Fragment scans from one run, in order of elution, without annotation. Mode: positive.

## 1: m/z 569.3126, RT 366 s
161.0967, 14 / 167.1065, 4 / 173.0948, 26 / 175.1118, 13 / 177.0908, 9 / 215.1434, 48 / 216.1480, 8 / 233.1537, 40 / 234.1583, 5 / 251.1641, 100 / 252.1677, 16 / 267.1566, 9 / 285.1703, 6

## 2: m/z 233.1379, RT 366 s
77.0421, 7 / 81.0685, 7 / 91.0536, 18 / 105.0689, 12 / 107.0834, 8 / 109.0635, 6 / 117.0679, 9 / 119.0875, 14 / 121.0623, 7 / 131.0853, 23 / 133.0998, 8 / 135.0796, 51 / 143.0823, 9 / 144.0898, 11 / 145.0620, 12 / 145.1006, 42 / 147.0740, 8 / 149.0960, 17 / 155.0845, 17 / 156.0941, 8 / 158.0722, 65 / 159.0801, 73 / 160.0865, 43 / 160.1288, 6 / 161.0930, 26 / 162.0683, 12 / 172.0897, 17 / 173.0949, 100 / 174.1006, 17 / 175.1026, 8 / 177.0946, 20 / 185.0919, 17 / 186.1023, 22 / 187.1091, 23 / 200.1189, 7 / 215.1543, 6

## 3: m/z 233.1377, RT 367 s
91.0530, 18 / 93.0694, 9 / 105.0715, 12 / 117.0661, 14 / 119.0843, 15 / 121.0632, 7 / 121.1044, 7 / 131.0842, 20 / 133.1076, 9 / 135.0815, 77 / 136.0847, 8 / 143.0833, 5 / 145.0621, 24 / 145.0990, 43 / 146.0776, 6 / 146.1024, 10 / 147.1053, 6 / 149.0942, 30 / 155.0857, 34 / 156.0866, 6 / 158.0747, 41 / 159.0803, 66 / 159.1128, 21 / 160.0871, 56 / 161.0965, 28 / 163.0668, 5 / 171.0779, 8 / 172.0870, 43 / 173.0964, 100 / 174.0981, 21 / 177.0947, 15 / 185.0975, 9 / 186.1037, 16 / 187.1102, 18 / 200.1183, 20 / 215.1452, 12

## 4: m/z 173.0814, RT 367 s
91.0534, 14 / 103.0538, 5 / 105.0705, 10 / 115.0559, 13 / 117.0691, 10 / 119.0837, 17 / 128.0634, 11 / 129.0683, 33 / 130.0761, 20 / 131.0883, 7 / 135.1242, 4 / 140.0604, 5 / 142.0730, 9 / 145.0631, 16 / 145.0989, 20 / 146.0987, 4 / 154.0750, 7 / 155.0786, 14 / 157.0658, 13 / 158.0729, 100 / 159.0760, 10 / 160.0873, 26

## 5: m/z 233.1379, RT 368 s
81.0689, 8 / 91.0546, 13 / 93.0685, 14 / 103.0571, 7 / 105.0701, 13 / 107.0859, 9 / 117.0695, 11 / 121.0604, 9 / 121.0989, 9 / 123.0798, 7 / 131.0851, 20 / 133.1025, 16 / 135.0799, 74 / 136.0839, 13 / 145.0645, 17 / 145.1016, 57 / 146.0686, 7 / 147.0760, 8 / 149.0988, 25 / 155.0871, 15 / 156.0942, 7 / 158.0714, 62 / 159.0798, 60 / 160.0887, 41 / 161.0968, 26 / 162.0695, 9 / 172.0857, 29 / 173.0962, 100 / 174.1010, 25 / 177.0892, 23 / 178.0968, 7 / 185.0976, 11 / 186.1007, 19 / 187.1116, 31 / 200.1205, 11 / 215.1424, 11

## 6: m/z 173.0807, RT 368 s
77.0377, 4 / 91.0536, 16 / 105.0696, 10 / 115.0541, 9 / 117.0717, 8 / 119.0866, 5 / 128.0627, 5 / 129.0695, 18 / 130.0765, 16 / 133.0975, 7 / 141.0674, 5 / 143.0829, 10 / 145.0640, 18 / 145.1020, 16 / 153.0658, 5 / 154.0803, 8 / 155.0899, 12 / 156.0935, 5 / 157.0633, 11 / 158.0722, 100 / 159.0821, 7 / 160.0881, 15

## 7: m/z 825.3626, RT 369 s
149.0970, 23 / 167.1064, 15 / 177.0539, 35 / 178.0628, 5 / 195.0648, 17 / 293.1332, 14 / 309.1317, 11 / 311.1481, 100 / 312.1539, 20 / 329.1644, 13 / 487.1911, 4 / 505.2074, 22 / 506.2124, 8 / 523.2191, 18 / 524.2000, 4

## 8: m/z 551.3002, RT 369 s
137.0931, 5 / 161.0909, 8 / 167.1046, 6 / 173.0968, 21 / 175.1111, 8 / 177.0544, 100 / 178.0599, 9 / 180.0696, 4 / 195.0639, 5 / 215.1453, 14 / 216.1452, 6 / 233.1561, 31 / 251.1614, 26 / 267.1613, 8 / 303.0453, 18 / 321.0948, 7 / 339.1049, 12 / 340.1158, 6

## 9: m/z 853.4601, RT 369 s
233.1527, 12 / 234.1548, 5 / 251.1638, 89 / 252.1666, 19 / 267.1574, 29 / 285.1686, 100 / 286.1698, 12 / 551.3097, 11 / 569.3344, 65 / 570.3298, 19 / 570.3940, 14 / 571.3295, 6

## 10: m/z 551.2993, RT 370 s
135.0817, 6 / 161.0940, 6 / 173.0929, 21 / 175.1121, 6 / 177.0535, 100 / 178.0565, 14 / 195.0602, 9 / 215.1431, 18 / 233.1563, 15 / 234.1559, 5 / 249.1442, 5 / 251.1624, 22 / 267.1585, 10 / 303.0510, 10 / 321.0893, 8 / 339.1038, 15

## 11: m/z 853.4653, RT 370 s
215.1368, 5 / 233.1566, 17 / 234.1524, 5 / 251.1646, 100 / 252.1684, 18 / 267.1595, 29 / 285.1693, 78 / 286.1746, 13 / 551.3156, 8 / 569.3339, 68 / 570.3325, 26 / 571.3398, 7

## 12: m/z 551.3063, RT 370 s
69.0698, 8 / 173.0956, 9 / 175.1104, 6 / 177.0543, 100 / 178.0572, 8 / 215.1467, 14 / 233.1536, 22 / 234.1562, 7 / 249.1446, 5 / 251.1688, 17 / 267.1574, 10 / 303.0469, 7 / 321.1029, 7 / 339.1129, 5

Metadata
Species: Eremophila scoparia
Acquired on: micrOTOF-Q II
Sample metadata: phylogenetic clade: h3; setting: eremean; material: leaf extract
Dataset: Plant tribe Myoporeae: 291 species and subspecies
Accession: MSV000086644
